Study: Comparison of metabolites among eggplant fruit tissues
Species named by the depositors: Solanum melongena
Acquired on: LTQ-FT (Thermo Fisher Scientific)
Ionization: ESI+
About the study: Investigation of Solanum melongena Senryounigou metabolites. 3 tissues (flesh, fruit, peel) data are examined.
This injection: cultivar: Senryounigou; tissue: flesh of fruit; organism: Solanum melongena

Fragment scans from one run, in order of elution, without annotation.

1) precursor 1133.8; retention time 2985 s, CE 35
mz|Intensity
1101.5|1.00
1102.6|0.43

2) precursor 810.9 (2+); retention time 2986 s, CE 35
mz|Intensity
680.1|1.00
737.1|0.92
736.4|0.79
666.1|0.34
1164.5|0.34
788.2|0.27
722.6|0.22
1165.6|0.22
738.1|0.17
1221.6|0.17

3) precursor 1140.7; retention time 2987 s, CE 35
mz|Intensity
1081.6|1.00
1082.7|0.49
1121.7|0.42
1122.8|0.21
1083.7|0.21
1123.8|0.10
1084.6|0.07
1053.6|0.05
1010.6|0.04

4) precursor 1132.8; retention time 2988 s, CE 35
mz|Intensity
1101.4|1.00
665.5|0.05
1102.6|0.04

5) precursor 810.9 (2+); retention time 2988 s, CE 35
mz|Intensity
736.4|1.00
737.1|0.81
680.5|0.69
679.8|0.65
1164.6|0.35
788.1|0.24
723.2|0.23
666.2|0.21
1165.7|0.19
722.4|0.15

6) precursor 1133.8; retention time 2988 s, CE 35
mz|Intensity
1101.5|1.00
1102.5|0.56

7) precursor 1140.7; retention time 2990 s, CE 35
mz|Intensity
1081.7|1.00
1082.7|0.55
1121.7|0.38
1122.7|0.23
1083.7|0.20
1123.7|0.13
1053.6|0.06
1010.6|0.05
1084.7|0.04

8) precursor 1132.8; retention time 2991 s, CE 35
mz|Intensity
1101.5|1.00

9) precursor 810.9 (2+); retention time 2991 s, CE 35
mz|Intensity
737.1|1.00
736.4|0.89
680.1|0.77
1164.6|0.30
666.1|0.30
788.2|0.29
1165.6|0.16
680.9|0.16
722.9|0.15
1065.5|0.15

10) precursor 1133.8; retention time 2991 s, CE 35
mz|Intensity
1101.5|1.00
1102.5|0.54

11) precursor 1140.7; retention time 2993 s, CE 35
mz|Intensity
1081.6|1.00
1082.7|0.62
1121.7|0.44
1083.7|0.23
1122.7|0.21
1123.7|0.09
1084.6|0.06
1010.6|0.05
1053.7|0.05
1054.7|0.04

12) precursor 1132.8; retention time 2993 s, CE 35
mz|Intensity
1101.5|1.00

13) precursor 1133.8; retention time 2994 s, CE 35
mz|Intensity
1101.5|1.00
1102.5|0.47

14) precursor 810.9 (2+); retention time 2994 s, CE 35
mz|Intensity
736.7|1.00
680.1|0.58
737.7|0.24
1164.6|0.18
722.6|0.17
788.2|0.14
666.6|0.12
1065.6|0.11
1165.6|0.10
1221.7|0.10

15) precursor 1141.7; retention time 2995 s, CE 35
mz|Intensity
1081.6|1.00
1082.7|0.69
1121.7|0.37
1122.7|0.29
1083.7|0.23
1123.7|0.10
1084.7|0.08
1010.6|0.04
1111.6|0.04

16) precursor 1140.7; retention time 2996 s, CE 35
mz|Intensity
1081.6|1.00
1082.7|0.56
1121.7|0.37
1083.7|0.23
1122.6|0.22
1123.7|0.08
1084.8|0.07
1010.6|0.05

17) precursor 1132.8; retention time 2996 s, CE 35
mz|Intensity
1101.6|1.00
1043.4|0.04

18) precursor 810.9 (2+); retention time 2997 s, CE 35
mz|Intensity
736.7|1.00
680.5|0.36
679.9|0.32
666.2|0.18
737.7|0.18
788.2|0.18
1164.6|0.17
1165.6|0.13
722.7|0.12
1221.7|0.11

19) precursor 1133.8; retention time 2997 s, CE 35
mz|Intensity
1101.5|1.00
1102.5|0.46

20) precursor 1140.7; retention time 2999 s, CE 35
mz|Intensity
1081.7|1.00
1082.7|0.47
1121.7|0.36
1083.7|0.23
1122.7|0.22
1123.7|0.10
1084.9|0.05
1010.6|0.05

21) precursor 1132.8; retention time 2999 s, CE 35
mz|Intensity
1101.5|1.00
1043.4|0.05
1102.4|0.04

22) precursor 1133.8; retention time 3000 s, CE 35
mz|Intensity
1101.5|1.00
1102.5|0.54

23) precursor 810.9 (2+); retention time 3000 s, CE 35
mz|Intensity
736.4|1.00
737.1|0.84
680.6|0.58
679.8|0.57
1164.5|0.24
787.9|0.23
665.8|0.21
666.6|0.21
1165.6|0.18
722.6|0.17

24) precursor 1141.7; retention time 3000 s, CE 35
mz|Intensity
1081.6|1.00
1082.6|0.66
1121.7|0.38
1083.7|0.26
1122.7|0.23
1084.8|0.08
1123.7|0.08
1010.6|0.05

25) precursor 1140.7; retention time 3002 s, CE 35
mz|Intensity
1081.7|1.00
1082.7|0.50
1121.7|0.33
1122.7|0.21
1083.7|0.16
1123.6|0.07
1084.6|0.06
1010.6|0.05

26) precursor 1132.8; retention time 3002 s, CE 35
mz|Intensity
1101.5|1.00

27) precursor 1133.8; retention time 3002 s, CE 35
mz|Intensity
1101.5|1.00
1102.6|0.43

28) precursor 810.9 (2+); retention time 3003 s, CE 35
mz|Intensity
736.7|1.00
680.1|0.56
1164.6|0.22
666.1|0.20
737.5|0.17
681.1|0.17
722.7|0.14
788.0|0.12
1065.6|0.10
1165.7|0.09

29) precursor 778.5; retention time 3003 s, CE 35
mz|Intensity
565.1|1.00
699.2|0.98
467.2|0.77
717.9|0.68
645.4|0.62
729.5|0.59
759.7|0.58
369.2|0.52
575.8|0.50
444.7|0.46

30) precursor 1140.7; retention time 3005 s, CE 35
mz|Intensity
1081.6|1.00
1082.7|0.62
1121.7|0.35
1083.7|0.24
1122.7|0.19
1123.7|0.11
1084.7|0.05
1010.6|0.04
1053.6|0.04

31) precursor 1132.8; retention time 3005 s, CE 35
mz|Intensity
1101.5|1.00

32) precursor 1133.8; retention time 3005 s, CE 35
mz|Intensity
1101.5|1.00
1102.5|0.57
1044.6|0.05

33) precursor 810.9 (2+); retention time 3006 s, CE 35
mz|Intensity
736.6|1.00
680.1|0.61
737.5|0.25
1164.6|0.21
666.1|0.21
722.7|0.17
788.1|0.15
1165.6|0.14
681.0|0.13
1065.6|0.10

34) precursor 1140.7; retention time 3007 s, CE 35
mz|Intensity
1081.6|1.00
1082.7|0.54
1121.7|0.37
1083.7|0.23
1122.6|0.21
1123.7|0.09
1084.7|0.07
1010.6|0.05

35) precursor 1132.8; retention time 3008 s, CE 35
mz|Intensity
1101.5|1.00
1043.6|0.05

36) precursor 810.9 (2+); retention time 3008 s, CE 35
mz|Intensity
736.6|1.00
680.1|0.68
722.8|0.19
737.6|0.19
788.1|0.17
1164.6|0.16
681.1|0.13
1165.7|0.12
665.9|0.10
666.7|0.08

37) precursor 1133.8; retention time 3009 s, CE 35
mz|Intensity
1101.5|1.00
1102.5|0.56

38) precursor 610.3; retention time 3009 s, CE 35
mz|Intensity
397.3|1.00
448.3|0.96
398.3|0.24
449.2|0.24
577.4|0.18
436.3|0.16
195.1|0.15
365.2|0.14
368.2|0.11
578.4|0.09

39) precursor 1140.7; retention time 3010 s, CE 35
mz|Intensity
1081.6|1.00
1082.6|0.58
1121.6|0.36
1122.7|0.25
1083.7|0.24
1084.8|0.07
1123.7|0.07
1010.7|0.05
1111.6|0.04

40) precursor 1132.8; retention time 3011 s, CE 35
mz|Intensity
1101.5|1.00

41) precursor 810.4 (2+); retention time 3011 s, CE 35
mz|Intensity
736.3|1.00
680.1|0.95
737.1|0.86
1164.6|0.28
1165.5|0.23
722.6|0.21
666.1|0.20
1221.6|0.20
788.6|0.18
788.0|0.15

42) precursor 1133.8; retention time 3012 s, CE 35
mz|Intensity
1101.5|1.00
1102.6|0.53

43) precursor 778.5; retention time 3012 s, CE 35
mz|Intensity
670.8|1.00
747.4|0.98
419.2|0.72
643.6|0.70
723.7|0.54
633.2|0.51
667.5|0.46
571.5|0.44
744.2|0.41
582.9|0.41

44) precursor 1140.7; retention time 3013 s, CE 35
mz|Intensity
1081.7|1.00
1082.7|0.58
1121.7|0.37
1083.7|0.21
1122.7|0.20
1123.8|0.09
1010.6|0.05
1084.7|0.05

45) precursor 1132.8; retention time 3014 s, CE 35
mz|Intensity
1101.5|1.00
1043.5|0.04
665.4|0.04

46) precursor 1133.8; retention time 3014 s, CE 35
mz|Intensity
1101.4|1.00
1102.5|0.45

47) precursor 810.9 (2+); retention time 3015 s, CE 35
mz|Intensity
736.6|1.00
680.1|0.51
737.6|0.24
666.1|0.19
1164.7|0.16
788.1|0.12
722.7|0.10
681.0|0.10
1165.6|0.09
789.2|0.08

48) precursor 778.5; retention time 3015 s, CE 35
mz|Intensity
567.7|1.00
743.5|0.97
647.6|0.94
389.0|0.94
365.3|0.84
665.5|0.62
261.5|0.61
574.5|0.56
664.7|0.55
729.3|0.55

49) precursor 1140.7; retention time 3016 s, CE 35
mz|Intensity
1081.6|1.00
1082.7|0.56
1121.7|0.34
1122.7|0.21
1083.7|0.20
1123.7|0.10
1084.7|0.06
1053.7|0.04

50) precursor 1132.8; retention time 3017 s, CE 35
mz|Intensity
1101.5|1.00
1043.3|0.05
665.3|0.04

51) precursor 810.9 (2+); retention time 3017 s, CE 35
mz|Intensity
736.7|1.00
680.6|0.34
679.9|0.32
1164.6|0.20
722.7|0.19
666.0|0.17
788.2|0.16
793.2|0.13
737.5|0.13
1221.6|0.11

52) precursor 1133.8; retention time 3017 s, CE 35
mz|Intensity
1101.5|1.00
1102.5|0.40

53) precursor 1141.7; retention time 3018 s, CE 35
mz|Intensity
1081.7|1.00
1082.6|0.64
1121.7|0.45
1083.6|0.27
1122.7|0.23
1123.6|0.10
1084.6|0.08
1010.6|0.05

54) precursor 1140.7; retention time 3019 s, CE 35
mz|Intensity
1081.7|1.00
1082.7|0.47
1121.7|0.29
1083.6|0.22
1122.6|0.20
1123.8|0.08
1084.7|0.05

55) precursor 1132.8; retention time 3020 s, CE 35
mz|Intensity
1101.4|1.00
1102.4|0.05
1043.4|0.04

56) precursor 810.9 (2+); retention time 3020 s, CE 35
mz|Intensity
736.6|1.00
680.1|0.58
722.7|0.20
737.6|0.18
1164.6|0.14
788.1|0.14
666.6|0.11
665.8|0.11
681.1|0.11
1165.6|0.10

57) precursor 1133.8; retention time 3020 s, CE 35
mz|Intensity
1101.5|1.00
1102.5|0.45

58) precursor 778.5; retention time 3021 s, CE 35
mz|Intensity
575.7|1.00
499.5|0.90
759.6|0.74
741.5|0.52
530.4|0.47
651.7|0.46
652.5|0.41
517.2|0.36
526.4|0.32
653.8|0.31

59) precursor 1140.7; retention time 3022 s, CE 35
mz|Intensity
1081.6|1.00
1082.7|0.59
1121.7|0.39
1083.7|0.25
1122.6|0.22
1123.6|0.09
1084.7|0.05
1010.5|0.04
1053.6|0.04

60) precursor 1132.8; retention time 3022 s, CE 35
mz|Intensity
1101.5|1.00
1043.4|0.05
